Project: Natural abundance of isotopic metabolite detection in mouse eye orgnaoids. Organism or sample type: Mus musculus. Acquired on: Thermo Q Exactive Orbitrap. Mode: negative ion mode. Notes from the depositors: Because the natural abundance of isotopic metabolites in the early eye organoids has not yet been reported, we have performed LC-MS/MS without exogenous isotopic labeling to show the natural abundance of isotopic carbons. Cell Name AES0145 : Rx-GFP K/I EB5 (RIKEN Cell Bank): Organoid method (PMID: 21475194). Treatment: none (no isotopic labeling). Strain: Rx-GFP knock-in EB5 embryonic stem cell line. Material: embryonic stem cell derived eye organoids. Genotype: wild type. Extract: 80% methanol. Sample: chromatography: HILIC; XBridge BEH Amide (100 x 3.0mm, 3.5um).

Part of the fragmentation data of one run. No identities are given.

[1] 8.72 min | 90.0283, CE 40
61.0887[2]
63.9947[2]
65.0951[2]
72.0172[3]
88.0121[2]
90.0283[100]

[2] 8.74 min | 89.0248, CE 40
50.0274[3]
60.6538[3]
70.1851[4]
73.9164[4]
85.7497[4]
89.0250[100]

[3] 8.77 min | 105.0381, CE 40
61.0204[40]
75.0090[4]
76.0397[100]
105.0382[45]

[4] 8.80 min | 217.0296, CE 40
54.0781[28]
59.0137[100]
94.8657[38]
103.0543[37]
160.9608[38]

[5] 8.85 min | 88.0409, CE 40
51.0045[1]
56.7492[1]
61.7908[1]
69.3747[1]
71.4332[1]
73.4396[2]
84.5427[2]
88.0408[100]

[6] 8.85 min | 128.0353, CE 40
59.6238[1]
69.4142[2]
89.2865[1]
122.0880[1]
128.0353[100]

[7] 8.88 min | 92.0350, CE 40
63.0573[2]
74.0241[3]
83.9110[2]
90.0191[3]
92.0351[100]

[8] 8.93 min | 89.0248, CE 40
54.0795[2]
59.0137[3]
71.0138[3]
89.0249[100]

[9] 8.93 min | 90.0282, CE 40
60.0169[4]
65.9361[2]
72.0174[2]
81.9319[2]
90.0283[100]

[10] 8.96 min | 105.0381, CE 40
61.0205[39]
76.0398[100]
105.0381[37]

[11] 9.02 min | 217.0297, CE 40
58.7883[19]
59.0138[100]
89.0246[33]
101.4246[20]
121.2234[20]
126.3687[21]
128.5261[21]
202.0761[19]

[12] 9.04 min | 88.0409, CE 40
52.4580[1]
66.1644[1]
71.0140[2]
88.0408[100]

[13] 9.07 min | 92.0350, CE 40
54.5316[2]
56.1976[2]
58.6366[2]
59.7669[2]
74.0239[3]
77.1251[2]
81.9206[2]
92.0351[100]

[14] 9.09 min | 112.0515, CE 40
68.0015[4]
75.0715[1]
112.0516[100]

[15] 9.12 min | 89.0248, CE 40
52.9401[2]
55.3130[2]
59.0136[3]
63.5704[3]
70.1908[2]
89.0249[100]

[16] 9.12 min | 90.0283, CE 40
65.9787[2]
71.9345[2]
75.0644[2]
90.0283[100]

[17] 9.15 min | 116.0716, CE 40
51.3776[1]
55.4703[2]
59.4613[1]
66.1690[1]
116.0717[100]

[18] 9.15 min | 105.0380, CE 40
61.0204[49]
76.0397[100]
105.0382[32]

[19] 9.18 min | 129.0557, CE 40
61.5349[7]
62.1266[6]
63.7421[8]
65.5205[6]
71.3684[9]
72.5181[7]
85.1833[7]
89.2778[8]
98.3998[8]
99.2705[8]
111.6477[9]
129.0559[100]

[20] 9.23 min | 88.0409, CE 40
55.8826[1]
71.0136[2]
77.3174[2]
88.0408[100]

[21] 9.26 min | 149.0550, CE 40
59.0136[56]
71.0138[80]
89.0248[100]
101.0249[66]
107.0506[25]

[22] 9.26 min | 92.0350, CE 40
50.1368[1]
63.2337[2]
74.0240[3]
84.4885[2]
92.0351[100]

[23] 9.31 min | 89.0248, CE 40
55.8697[2]
58.5616[2]
59.4691[2]
60.4662[2]
71.0139[3]
87.0090[3]
89.0249[100]

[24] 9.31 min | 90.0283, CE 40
66.5459[3]
72.9740[3]
81.2323[3]
90.0284[100]

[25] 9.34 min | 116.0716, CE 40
116.0717[100]

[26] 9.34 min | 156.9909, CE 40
59.0137[100]

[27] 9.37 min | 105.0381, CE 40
58.0287[4]
61.0205[50]
76.0397[100]
105.0383[43]

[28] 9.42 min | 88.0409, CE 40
71.0139[1]
82.5281[1]
88.0408[100]

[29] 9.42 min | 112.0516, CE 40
68.0016[4]
98.0432[1]
112.0516[100]

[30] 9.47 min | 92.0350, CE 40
54.7125[2]
56.4200[2]
57.1514[2]
58.5993[1]
64.7470[2]
64.8206[2]
65.2461[2]
66.1174[2]
66.4710[2]
66.7037[2]
67.2454[2]
71.3081[2]
74.0241[4]
92.0351[100]

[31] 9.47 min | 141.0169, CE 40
59.0137[100]

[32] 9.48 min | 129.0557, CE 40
72.9024[7]
98.0443[15]
129.0562[100]

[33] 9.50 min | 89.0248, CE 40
71.0137[3]
89.0249[100]

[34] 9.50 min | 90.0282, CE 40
50.0740[1]
51.7108[1]
52.5293[1]
59.2955[1]
73.6830[2]
84.6586[1]
88.0126[3]
90.0283[100]

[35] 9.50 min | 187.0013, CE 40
89.0249[100]

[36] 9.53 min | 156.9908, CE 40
59.0137[100]

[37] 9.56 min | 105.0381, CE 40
61.0204[42]
76.0397[100]
105.0381[40]

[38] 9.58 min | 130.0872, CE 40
105.1392[1]
130.0874[100]

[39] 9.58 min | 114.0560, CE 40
68.0504[1]
114.0560[100]

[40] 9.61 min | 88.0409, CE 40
52.1170[1]
52.1773[1]
53.0353[1]
64.7864[1]
68.9183[1]
69.5759[2]
71.5519[1]
80.3033[1]
88.0408[100]

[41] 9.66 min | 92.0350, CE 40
57.1165[2]
66.3938[2]
83.5769[2]
90.0193[2]
92.0350[100]

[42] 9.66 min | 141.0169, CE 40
59.0137[100]

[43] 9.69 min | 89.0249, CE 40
61.5329[3]
62.1782[2]
87.0094[3]
89.0249[100]

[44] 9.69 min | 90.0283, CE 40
50.9047[2]
54.4324[2]
59.8749[2]
77.5820[2]
88.0124[2]
90.0283[100]

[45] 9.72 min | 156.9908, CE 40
59.0137[100]

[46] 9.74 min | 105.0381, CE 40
58.0288[6]
61.0204[46]
76.0397[100]
105.0381[39]

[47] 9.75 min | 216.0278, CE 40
74.0248[57]
118.0509[100]

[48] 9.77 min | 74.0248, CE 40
54.4046[2]
55.9674[2]
59.1667[2]
62.5035[2]
74.0248[100]

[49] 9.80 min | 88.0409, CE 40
51.5153[1]
59.4765[1]
61.5599[1]
71.4269[1]
88.0408[100]

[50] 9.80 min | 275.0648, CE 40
74.0248[43]
118.0510[100]

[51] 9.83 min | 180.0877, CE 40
59.0137[100]
